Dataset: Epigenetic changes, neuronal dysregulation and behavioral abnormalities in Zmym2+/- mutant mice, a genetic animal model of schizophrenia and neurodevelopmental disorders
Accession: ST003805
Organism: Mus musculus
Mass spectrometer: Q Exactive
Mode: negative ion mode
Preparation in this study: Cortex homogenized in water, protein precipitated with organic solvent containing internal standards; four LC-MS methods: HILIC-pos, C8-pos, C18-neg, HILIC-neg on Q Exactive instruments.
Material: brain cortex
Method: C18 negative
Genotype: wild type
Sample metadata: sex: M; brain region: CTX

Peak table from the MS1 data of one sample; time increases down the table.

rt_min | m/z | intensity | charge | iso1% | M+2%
14.86 | 130.041 | 9.5e5 | - | - | -
14.86 | 146.011 | 9.5e5 | - | - | -
14.86 | 133.052 | 7.8e5 | - | - | -
14.86 | 120.057 | 6.2e5 | 1 | 7 | -
14.86 | 157.052 | 5.8e5 | 1 | 11 | -
14.86 | 121.052 | 5.5e5 | - | - | -
14.86 | 172.063 | 5.2e5 | 1 | 8 | -
14.86 | 132.057 | 5.2e5 | 1 | 9 | -
14.86 | 149.988 | 5.1e5 | - | - | -
14.86 | 118.041 | 4.0e5 | - | - | -
14.86 | 116.025 | 4.0e5 | - | - | -
14.86 | 171.067 | 3.8e5 | - | - | -
14.86 | 213.089 | 3.6e5 | - | - | -
14.86 | 122.036 | 3.0e5 | - | - | -
14.86 | 186.078 | 2.9e5 | - | - | -
14.86 | 147.068 | 2.9e5 | 1 | 8 | -
14.86 | 159.067 | 2.9e5 | - | - | -
14.86 | 133.999 | 1.4e6 | - | - | -
14.86 | 110.008 | 1.1e6 | - | - | -
14.86 | 117.929 | 7.8e5 | 1 | 7 | -
14.86 | 150.991 | 7.5e5 | - | - | -
14.86 | 149.989 | 4.7e5 | - | - | -
14.86 | 226.986 | 4.1e5 | - | - | -
14.89 | 133.999 | 1.4e6 | - | - | -
14.89 | 107.036 | 1.3e6 | - | - | -
14.89 | 117.929 | 7.5e5 | - | - | -
14.89 | 267.232 | 3.1e5 | 1 | 21 | -
14.89 | 146.966 | 1.3e6 | - | - | -
14.89 | 146.011 | 9.3e5 | - | - | -
14.89 | 96.960 | 8.7e5 | - | - | -
14.90 | 115.004 | 6.0e5 | - | - | -
14.92 | 107.036 | 2.0e6 | - | - | -
14.92 | 83.025 | 1.1e6 | - | - | -
14.92 | 109.040 | 3.4e5 | - | - | -
14.93 | 329.248 | 6.7e5 | 1 | 27 | -
14.95 | 133.999 | 1.4e6 | - | - | -
14.95 | 146.011 | 1.0e6 | - | - | -
14.95 | 96.960 | 8.5e5 | - | - | -
14.95 | 150.970 | 6.8e5 | - | - | -
14.95 | 132.057 | 4.1e5 | - | - | -
14.95 | 121.052 | 4.1e5 | - | - | -
14.95 | 120.057 | 4.0e5 | - | - | -
14.95 | 145.052 | 1.0e6 | - | - | -
14.95 | 133.052 | 5.9e5 | - | - | -
14.95 | 90.010 | 3.9e5 | - | - | -
14.95 | 109.040 | 3.6e5 | - | - | -
14.95 | 118.041 | 3.4e5 | - | - | -
14.97 | 146.011 | 1.1e6 | - | - | -
14.97 | 83.025 | 8.1e5 | - | - | -
14.97 | 133.999 | 1.6e6 | - | - | -
14.97 | 110.007 | 1.4e6 | - | - | -
14.97 | 134.894 | 1.0e6 | - | - | -
14.97 | 96.960 | 1.0e6 | - | - | -
14.97 | 117.929 | 8.2e5 | - | - | -
14.97 | 149.989 | 5.2e5 | - | - | -
14.97 | 120.057 | 3.9e5 | - | - | -
14.98 | 130.041 | 6.1e5 | 1 | 9 | 23
14.99 | 83.025 | 2.6e6 | - | - | -
14.99 | 131.036 | 2.4e6 | 1 | 6 | 3
14.99 | 145.052 | 1.9e6 | 1 | 8 | -
14.99 | 133.052 | 1.2e6 | 1 | 5 | -
14.99 | 92.025 | 1.0e6 | - | - | -
14.99 | 157.052 | 8.9e5 | - | - | -
14.99 | 172.063 | 7.5e5 | 1 | 9 | -
14.99 | 121.052 | 7.3e5 | 1 | 5 | -
14.99 | 118.041 | 6.3e5 | - | - | -
14.99 | 116.025 | 6.0e5 | - | - | -
14.99 | 90.009 | 5.9e5 | - | - | -
14.99 | 132.057 | 5.6e5 | - | - | -
14.99 | 122.036 | 4.7e5 | - | - | -
14.99 | 213.089 | 4.4e5 | - | - | -
14.99 | 186.078 | 4.4e5 | - | - | -
14.99 | 159.067 | 4.3e5 | - | - | -
14.99 | 163.062 | 4.3e5 | - | - | -
14.99 | 171.067 | 4.3e5 | - | - | -
14.99 | 134.036 | 4.2e5 | - | - | -
14.99 | 147.067 | 4.2e5 | - | - | -
14.99 | 91.030 | 3.8e5 | - | - | -
14.99 | 148.052 | 3.0e5 | - | - | -
14.99 | 110.036 | 3.0e5 | - | - | -
15.00 | 138.970 | 8.3e5 | - | - | -
15.00 | 115.004 | 6.8e5 | 1 | 6 | -
15.01 | 131.036 | 1.4e6 | - | - | -
15.01 | 146.966 | 1.8e6 | - | - | -
15.02 | 150.014 | 3.3e5 | - | - | -
15.02 | 149.976 | 3.2e5 | - | - | -
15.02 | 90.009 | 3.4e5 | - | - | -
15.03 | 133.999 | 1.8e6 | - | - | -
15.03 | 83.025 | 1.8e6 | 1 | 4 | -
15.03 | 145.052 | 1.5e6 | 1 | 8 | -
15.03 | 133.052 | 1.1e6 | - | - | -
15.03 | 92.025 | 7.3e5 | 1 | 5 | -
15.03 | 118.041 | 6.1e5 | - | - | -
15.03 | 163.062 | 4.3e5 | - | - | -
15.03 | 91.030 | 3.6e5 | - | - | -
15.03 | 110.008 | 1.4e6 | - | - | -
15.03 | 146.011 | 1.3e6 | - | - | -
15.05 | 149.989 | 5.6e5 | - | - | -
15.06 | 134.894 | 7.1e5 | - | - | -
15.07 | 146.966 | 1.7e6 | - | - | -
15.07 | 146.011 | 1.4e6 | - | - | -
15.09 | 172.063 | 4.4e5 | - | - | -
15.09 | 171.067 | 3.0e5 | - | - | -
15.09 | 133.999 | 1.9e6 | - | - | -
15.09 | 110.008 | 1.5e6 | - | - | -
15.09 | 145.052 | 1.1e6 | - | - | -
15.09 | 83.025 | 9.6e5 | - | - | -
15.09 | 90.009 | 9.2e5 | - | - | -
15.09 | 150.970 | 8.3e5 | 1 | 5 | -
15.09 | 115.004 | 6.5e5 | - | - | -
15.09 | 130.041 | 6.3e5 | - | - | -
15.09 | 157.052 | 5.9e5 | - | - | -
15.09 | 133.052 | 5.6e5 | - | - | -
15.09 | 116.025 | 5.2e5 | - | - | -
15.09 | 92.025 | 4.8e5 | - | - | -
15.09 | 118.041 | 3.5e5 | - | - | -
15.09 | 120.057 | 3.5e5 | - | - | -
15.09 | 132.057 | 3.0e5 | - | - | -
15.09 | 377.272 | 3.0e5 | - | - | -
15.10 | 146.011 | 1.5e6 | - | - | -
15.11 | 133.999 | 1.7e6 | - | - | -
15.13 | 133.999 | 1.8e6 | - | - | -
15.14 | 131.036 | 9.7e5 | - | - | -
15.14 | 83.025 | 8.6e5 | - | - | -
15.14 | 145.052 | 7.7e5 | 1 | 8 | -
15.14 | 107.044 | 6.4e5 | - | - | -
15.14 | 133.052 | 5.4e5 | - | - | -
15.14 | 92.025 | 3.6e5 | - | - | -
15.14 | 172.063 | 3.6e5 | - | - | -
15.14 | 149.976 | 3.0e5 | - | - | -
15.14 | 107.036 | 2.4e6 | 1 | 5 | -
15.14 | 90.009 | 3.8e5 | - | - | -
15.17 | 149.988 | 8.1e5 | - | - | -
15.17 | 133.999 | 1.8e6 | - | - | -
15.17 | 146.011 | 1.5e6 | - | - | -
15.18 | 224.971 | 4.7e5 | - | - | -
15.19 | 149.978 | 3.2e5 | - | - | -
15.19 | 150.013 | 3.2e5 | - | - | -
15.19 | 116.025 | 2.9e5 | - | - | -
15.19 | 107.036 | 1.9e6 | - | - | -
15.19 | 131.036 | 1.2e6 | - | - | -
15.19 | 145.052 | 7.7e5 | - | - | -
15.19 | 83.025 | 6.7e5 | - | - | -
15.19 | 90.009 | 3.3e5 | - | - | -
15.19 | 92.025 | 3.3e5 | - | - | -
15.21 | 133.999 | 2.0e6 | - | - | -
15.21 | 146.011 | 1.6e6 | - | - | -
15.21 | 117.929 | 7.1e5 | - | - | -
15.21 | 149.988 | 7.8e5 | - | - | -
15.21 | 109.001 | 3.0e5 | - | - | -
15.22 | 107.036 | 2.6e6 | 1 | 4 | -
15.22 | 83.025 | 6.5e5 | - | - | -
15.22 | 133.052 | 5.2e5 | - | - | -
15.22 | 92.025 | 3.1e5 | - | - | -
15.22 | 130.041 | 6.1e5 | - | - | -
15.22 | 157.052 | 5.7e5 | - | - | -
15.22 | 172.063 | 5.1e5 | - | - | -
15.22 | 121.052 | 4.0e5 | - | - | -
15.22 | 171.067 | 3.8e5 | - | - | -
15.22 | 213.089 | 3.6e5 | - | - | -
15.22 | 132.057 | 3.0e5 | - | - | -
15.23 | 146.011 | 1.6e6 | - | - | -
15.23 | 110.007 | 1.7e6 | 1 | 2 | -
15.23 | 150.970 | 8.6e5 | - | - | -
15.23 | 138.970 | 8.3e5 | - | - | -
15.23 | 149.989 | 8.0e5 | - | - | -
15.24 | 146.966 | 1.2e6 | - | - | -
15.24 | 150.014 | 2.9e5 | - | - | -
15.25 | 134.895 | 9.3e5 | - | - | -
15.25 | 136.891 | 3.1e5 | - | - | -
15.25 | 79.957 | 3.0e5 | - | - | -
15.26 | 145.052 | 1.1e6 | - | - | -
15.26 | 107.044 | 8.2e5 | - | - | -
15.26 | 133.052 | 8.2e5 | - | - | -
15.26 | 83.025 | 8.1e5 | - | - | -
15.26 | 130.041 | 7.3e5 | - | - | -
15.26 | 157.052 | 6.2e5 | - | - | -
15.26 | 121.052 | 5.5e5 | - | - | -
15.26 | 172.063 | 5.2e5 | - | - | -
15.26 | 92.025 | 4.7e5 | - | - | -
15.26 | 90.009 | 4.5e5 | - | - | -
15.26 | 118.041 | 3.6e5 | - | - | -
15.26 | 132.057 | 3.3e5 | - | - | -
15.26 | 120.057 | 3.2e5 | - | - | -
15.28 | 146.966 | 1.4e6 | - | - | -
15.28 | 131.036 | 9.6e5 | - | - | -
15.29 | 149.988 | 9.2e5 | - | - | -
15.29 | 130.041 | 5.7e5 | - | - | -
15.29 | 157.052 | 4.6e5 | - | - | -
15.29 | 172.063 | 4.4e5 | - | - | -
15.29 | 121.052 | 4.0e5 | - | - | -
15.29 | 83.025 | 8.0e5 | - | - | -
15.29 | 133.052 | 5.8e5 | - | - | -
15.30 | 331.264 | 4.2e5 | - | - | -
15.30 | 145.052 | 1.1e6 | - | - | -
15.30 | 117.929 | 5.9e5 | - | - | -
15.30 | 92.025 | 4.0e5 | - | - | -
15.30 | 118.041 | 3.3e5 | - | - | -
15.31 | 90.009 | 5.2e5 | - | - | -
15.31 | 116.025 | 3.7e5 | - | - | -
